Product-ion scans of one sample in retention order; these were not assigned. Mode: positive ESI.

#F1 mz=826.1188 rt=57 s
```text
[188.0707]=26
[189.0723]=4
[205.0969]=16
[206.1021]=2
[622.0295]=100
[623.0310]=15
[624.0319]=2
```

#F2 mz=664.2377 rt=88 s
```text
[120.0809]=24
[121.0847]=3
[130.0487]=4
[166.0864]=81
[167.0903]=10
[232.0964]=7
[278.1037]=11
[295.1284]=100
[296.1319]=18
[297.1358]=4
[540.0026]=2
[621.9509]=2
[622.0284]=55
[623.0365]=5
```

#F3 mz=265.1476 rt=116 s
```text
[98.9763]=4
[117.0322]=14
[123.0417]=12
[131.0862]=7
[145.0289]=81
[146.0318]=11
[149.0588]=12
[158.0692]=7
[159.0782]=6
[159.1162]=4
[175.0754]=6
[177.0547]=100
[178.0559]=11
```

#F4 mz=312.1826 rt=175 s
```text
[84.0800]=14
[129.1011]=18
[130.0861]=5
[149.0597]=11
[167.0703]=100
[168.0712]=10
[237.1631]=5
[244.1641]=9
[312.1837]=5
```

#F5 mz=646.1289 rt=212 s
```text
[145.0497]=7
[185.0407]=7
[303.0499]=31
[324.0265]=6
[325.0315]=19
[377.0204]=10
[395.0309]=11
[465.1097]=5
[487.0849]=100
[488.0872]=19
[503.0471]=21
[521.0599]=20
[522.0693]=6
[622.0262]=10
```

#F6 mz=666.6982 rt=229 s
```text
[129.1006]=10
[130.0483]=14
[147.0748]=29
[183.1485]=32
[197.1049]=12
[208.0726]=12
[211.1440]=20
[225.0982]=100
[226.1004]=13
[260.1599]=13
[338.1816]=48
[339.1871]=11
[357.2125]=31
[622.0286]=31
```

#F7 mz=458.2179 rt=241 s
```text
[137.0584]=5
[277.0875]=6
[287.0549]=11
[294.0920]=4
[309.1113]=8
[366.1064]=9
[369.1330]=26
[370.1347]=6
[381.1341]=100
[382.1371]=28
[383.1365]=5
[399.1439]=47
[400.1469]=16
[458.2189]=4
```

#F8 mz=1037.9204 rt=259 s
```text
[110.0709]=19
[120.0795]=20
[159.0938]=21
[176.0821]=12
[183.1465]=13
[221.1043]=74
[222.1081]=11
[249.0985]=94
[250.1033]=14
[320.1356]=31
[354.1728]=17
[435.1625]=100
[436.1636]=26
[1037.9189]=67
```

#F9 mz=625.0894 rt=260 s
```text
[393.9692]=2
[475.9931]=2
[477.9896]=4
[540.0052]=11
[558.0158]=3
[622.0280]=100
[623.0305]=18
```

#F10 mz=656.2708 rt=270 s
```text
[119.0502]=3
[147.0447]=15
[151.0388]=10
[175.0392]=4
[179.0696]=18
[195.0651]=100
[196.0697]=15
[207.0656]=65
[208.0677]=7
[325.1081]=3
[403.1399]=16
[597.1982]=19
[598.1996]=5
[656.2674]=25
```

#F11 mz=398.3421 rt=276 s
```text
[301.0709]=3
[398.3409]=100
```

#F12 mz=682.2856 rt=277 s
```text
[129.1038]=3
[147.0440]=9
[163.0400]=8
[175.0395]=2
[177.0551]=5
[179.0703]=13
[207.0648]=26
[208.0701]=5
[221.0804]=100
[222.0833]=18
[403.1370]=5
[623.2129]=14
[624.2189]=5
[682.2866]=15
```

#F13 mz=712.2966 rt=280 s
```text
[129.0995]=2
[147.0436]=5
[175.0388]=3
[179.0681]=6
[207.0643]=20
[251.0917]=100
[252.0955]=17
[403.1374]=3
[653.2186]=4
[712.2936]=11
```

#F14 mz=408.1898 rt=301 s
```text
[136.0616]=100
[137.0588]=27
[168.1778]=6
[214.1803]=5
[373.1906]=6
```

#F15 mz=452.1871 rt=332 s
```text
[107.0493]=5
[137.0593]=19
[147.0441]=5
[177.0553]=8
[196.0749]=4
[222.0919]=7
[286.1231]=12
[300.1370]=4
[314.1202]=8
[316.1335]=19
[317.1335]=5
[332.1280]=6
[346.1437]=5
[452.1861]=100
```

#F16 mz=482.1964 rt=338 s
```text
[137.0590]=34
[138.0621]=5
[177.0530]=9
[316.1365]=5
[317.1415]=6
[331.1187]=7
[332.1248]=13
[344.1288]=7
[345.1338]=5
[346.1414]=25
[347.1502]=10
[358.1500]=5
[480.2139]=34
[482.1958]=100
```

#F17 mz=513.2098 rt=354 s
```text
[104.1074]=5
[137.0585]=20
[140.0715]=5
[163.0774]=11
[167.0702]=30
[184.0703]=14
[189.0502]=5
[193.0834]=20
[217.1213]=9
[371.1866]=6
[393.1681]=22
[453.1907]=32
[454.1920]=9
[513.2093]=100
```

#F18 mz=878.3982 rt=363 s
```text
[308.1259]=100
[309.1292]=18
[310.1312]=2
[326.1362]=15
[327.1394]=3
[593.2620]=3
```

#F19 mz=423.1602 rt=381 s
```text
[107.0496]=2
[119.0491]=11
[129.0715]=3
[131.0472]=5
[141.0697]=3
[147.0435]=100
[148.0476]=8
[157.0640]=31
[183.0797]=12
[197.0560]=5
[209.0630]=2
[275.1034]=3
[317.1142]=2
```

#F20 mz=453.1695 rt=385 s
```text
[119.0487]=9
[131.0493]=14
[137.0585]=5
[145.0283]=19
[147.0447]=100
[148.0467]=12
[149.0523]=6
[157.0630]=35
[158.0695]=7
[177.0550]=60
[178.0566]=9
[183.0787]=11
[197.0597]=9
[235.1123]=5
```

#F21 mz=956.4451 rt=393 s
```text
[334.1415]=100
[335.1451]=24
[336.1530]=4
[352.1518]=15
[353.1534]=4
[645.2908]=2
```

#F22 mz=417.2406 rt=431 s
```text
[151.0742]=3
[155.0127]=4
[168.0790]=10
[177.0904]=4
[178.0984]=12
[179.0699]=3
[181.0851]=14
[194.0931]=16
[209.1173]=100
[210.1196]=9
```

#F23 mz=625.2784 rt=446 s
```text
[239.1411]=2
[257.1516]=4
[393.9716]=3
[455.9871]=2
[475.9934]=2
[477.9882]=5
[540.0051]=11
[558.0166]=4
[622.0276]=100
[623.0316]=25
```

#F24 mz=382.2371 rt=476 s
```text
[98.0602]=7
[126.0906]=3
[131.0482]=16
[135.0436]=72
[136.0474]=5
[145.0631]=4
[149.0621]=3
[161.0587]=14
[171.0825]=4
[187.0731]=6
[201.0905]=3
[283.1607]=4
[311.1645]=4
[382.2385]=100
```

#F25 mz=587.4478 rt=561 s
```text
[558.0195]=11
[587.4492]=100
```

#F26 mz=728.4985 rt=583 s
```text
[365.1061]=9
[447.2919]=6
[563.3795]=5
[728.4986]=100
```

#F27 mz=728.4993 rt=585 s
```text
[365.1051]=8
[728.4958]=100
```

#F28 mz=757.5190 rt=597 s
```text
[175.1325]=3
[184.0730]=100
[186.1237]=4
[203.0509]=3
[365.1017]=7
[447.2969]=7
[505.3345]=5
[563.3657]=4
[757.5164]=69
```

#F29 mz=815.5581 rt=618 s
```text
[117.0920]=3
[146.9850]=2
[184.0730]=100
[185.0757]=7
[337.1009]=2
[365.1056]=3
[476.2919]=3
[563.3820]=2
[621.4087]=2
[633.5831]=2
[815.5599]=54
```

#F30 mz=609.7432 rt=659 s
```text
[203.0540]=8
[203.0932]=4
[438.2750]=4
[505.3332]=6
[609.7444]=100
```

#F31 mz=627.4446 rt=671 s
```text
[313.2011]=14
[365.1051]=23
[438.2855]=20
[438.7888]=16
[447.3002]=26
[467.3040]=17
[505.3318]=23
[525.3470]=13
[624.0319]=100
[624.4163]=13
[625.0358]=21
[625.4344]=12
```

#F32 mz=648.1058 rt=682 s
```text
[365.1031]=10
[389.2454]=6
[496.3186]=5
[525.3493]=6
[648.1044]=100
```

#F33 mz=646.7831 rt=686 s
```text
[186.1253]=42
[203.0536]=46
[365.1042]=52
[380.2425]=60
[389.2545]=44
[409.2660]=63
[438.2894]=55
[447.2935]=100
[448.2912]=39
[467.3188]=38
[481.3013]=41
[563.3812]=43
[632.4219]=39
[643.7671]=60
```

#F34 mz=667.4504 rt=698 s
```text
[365.1030]=8
[409.2624]=7
[447.2972]=5
[563.3865]=5
[667.4493]=100
```

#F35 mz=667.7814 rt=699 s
```text
[365.1034]=4
[409.2699]=4
[452.2914]=5
[475.2865]=4
[510.3259]=5
[651.4331]=5
[651.7603]=4
[667.7845]=100
```

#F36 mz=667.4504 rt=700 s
```text
[157.1035]=3
[351.2278]=3
[365.1047]=6
[371.2460]=3
[409.2615]=3
[438.2852]=4
[447.2884]=4
[475.2859]=3
[510.5549]=3
[563.3713]=5
[649.4070]=4
[651.4395]=3
[667.4483]=100
```

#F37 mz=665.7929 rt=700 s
```text
[351.2217]=71
[365.1033]=92
[409.2593]=67
[417.2500]=57
[452.2816]=53
[467.3008]=86
[482.3153]=57
[496.8199]=54
[505.3282]=54
[510.3252]=72
[533.3284]=100
[651.4059]=54
[651.7610]=55
[652.1009]=97
```

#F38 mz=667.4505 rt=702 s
```text
[87.0474]=3
[331.2127]=2
[365.1063]=5
[371.2395]=2
[380.2404]=2
[389.2531]=4
[438.2918]=4
[447.2909]=2
[505.3374]=6
[563.3716]=4
[621.4243]=2
[651.7709]=3
[652.1141]=3
[667.4495]=100
```

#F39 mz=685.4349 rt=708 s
```text
[685.4346]=100
```

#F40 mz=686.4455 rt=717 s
```text
[117.0918]=4
[158.9653]=3
[409.2666]=5
[423.2745]=5
[423.7701]=3
[437.2870]=4
[452.2887]=5
[475.2990]=4
[559.5244]=3
[649.4201]=3
[671.1176]=4
[671.7781]=6
[683.4328]=7
[686.4493]=100
```

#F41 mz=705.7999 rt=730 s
```text
[200.1194]=5
[365.1078]=9
[394.7434]=7
[417.2425]=7
[452.2840]=9
[510.3161]=6
[533.3334]=8
[539.3473]=6
[597.8921]=5
[649.4088]=6
[690.1277]=6
[690.4662]=9
[690.7886]=6
[705.7992]=100
```

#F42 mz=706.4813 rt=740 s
```text
[438.2923]=4
[467.3094]=4
[496.3210]=4
[704.5046]=4
[704.9663]=4
[706.4822]=100
```

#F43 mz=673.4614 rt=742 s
```text
[90.9775]=6
[127.1074]=3
[183.1732]=5
[383.3155]=15
[384.3237]=4
[405.2975]=9
[406.2949]=3
[439.3802]=10
[440.3844]=3
[461.3588]=8
[462.3800]=2
[605.4751]=100
[606.4758]=40
[607.4814]=7
```

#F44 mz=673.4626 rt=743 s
```text
[183.1749]=5
[383.3155]=16
[384.3160]=6
[405.2993]=13
[439.3822]=6
[461.3627]=10
[605.4733]=100
[606.4816]=41
[607.4799]=10
```

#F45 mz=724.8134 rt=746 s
```text
[423.2667]=7
[452.2923]=9
[568.3726]=7
[685.4279]=20
[686.4408]=11
[706.1505]=11
[706.4883]=7
[706.8126]=7
[707.4518]=9
[710.1409]=8
[724.8104]=100
```

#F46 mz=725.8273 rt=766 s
```text
[389.2533]=6
[685.4366]=16
[725.8292]=100
```

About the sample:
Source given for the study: food metagenome
Acquired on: maXis
Run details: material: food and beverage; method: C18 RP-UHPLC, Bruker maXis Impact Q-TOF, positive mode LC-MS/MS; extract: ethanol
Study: Global Foodomics dataset 3500
